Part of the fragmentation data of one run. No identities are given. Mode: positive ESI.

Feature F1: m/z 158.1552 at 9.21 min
strong (>30%): 85.946 102.093

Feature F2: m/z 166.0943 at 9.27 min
strong (>30%): 166.096
medium (5-30%): 120.083 121.083

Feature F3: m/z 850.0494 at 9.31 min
strong (>30%): 807.999 808.992 850.051
medium (5-30%): 266.996 320.917 331.201 360.035 408.305 523.941 543.931 675.942 675.995 676.966 693.969

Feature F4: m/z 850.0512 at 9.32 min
strong (>30%): 808.001
medium (5-30%): 164.953 245.938 246.926 247.934 259.011 299.940 411.937 449.193 523.951 675.968 807.917 808.992 850.047

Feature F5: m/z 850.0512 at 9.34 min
strong (>30%): 808.001 850.041
medium (5-30%): 117.094 123.087 197.952 209.143 227.929 339.923 357.948 445.115 544.947 807.899 808.974 810.003

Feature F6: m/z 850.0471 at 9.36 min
strong (>30%): 807.999 850.051
medium (5-30%): 99.081 133.093 227.923 243.944 245.943 348.964 359.942 543.965 563.956 675.971 808.958 809.017

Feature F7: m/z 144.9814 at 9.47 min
strong (>30%): 121.967 144.979
medium (5-30%): 131.963 134.958

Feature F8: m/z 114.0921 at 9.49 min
strong (>30%): 114.090
medium (5-30%): 113.985

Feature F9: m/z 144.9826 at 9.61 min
strong (>30%): 121.965 144.981
medium (5-30%): 103.959 131.959

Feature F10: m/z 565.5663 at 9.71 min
strong (>30%): 282.275 310.310
medium (5-30%): 215.098 250.031 281.293 282.215 283.081 283.270 299.300 300.307 311.312 327.343 355.183 563.319

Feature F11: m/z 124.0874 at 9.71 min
strong (>30%): 124.086
medium (5-30%): 123.092
weak (<5%): 124.054

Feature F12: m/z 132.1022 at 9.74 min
strong (>30%): 132.100
medium (5-30%): 87.104
weak (<5%): 86.084

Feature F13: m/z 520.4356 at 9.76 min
strong (>30%): 177.054 213.068 233.116 269.141 334.078
medium (5-30%): 127.140 155.176 163.112 191.101 192.083 231.091 252.129 253.297 254.291

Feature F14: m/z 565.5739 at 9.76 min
strong (>30%): 282.277 310.306 565.568
medium (5-30%): 197.122 281.294 282.236 283.277 284.262 299.309 309.316 311.321 327.340 328.285 328.346

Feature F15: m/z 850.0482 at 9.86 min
strong (>30%): 808.002 850.051
medium (5-30%): 243.936 245.926 250.920 319.937 341.154 355.065 391.983 563.959 564.925 675.989 676.984 808.994

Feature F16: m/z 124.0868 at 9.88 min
strong (>30%): 124.086
weak (<5%): 83.060

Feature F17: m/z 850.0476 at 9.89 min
strong (>30%): 807.958 808.003
medium (5-30%): 239.159 247.908 277.913 337.939 344.664 359.953 371.105 548.965 563.919 655.941 682.086 809.004

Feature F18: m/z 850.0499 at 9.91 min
strong (>30%): 807.999 850.052
medium (5-30%): 181.125 247.948 256.967 357.976 391.945 431.951 451.944 473.948 477.194 543.963 696.973 808.998

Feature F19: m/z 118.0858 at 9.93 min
strong (>30%): 118.087
medium (5-30%): 118.060 118.117
weak (<5%): 118.305

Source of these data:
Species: Staphylococcus warneri
Mass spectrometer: maXis
Run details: setting: healthy human skin isolate; extract: methanol; material: bacterial culture supernatant extract; medium: Tryptic Soy Broth
Data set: Staphylococcus healthy skin isolates
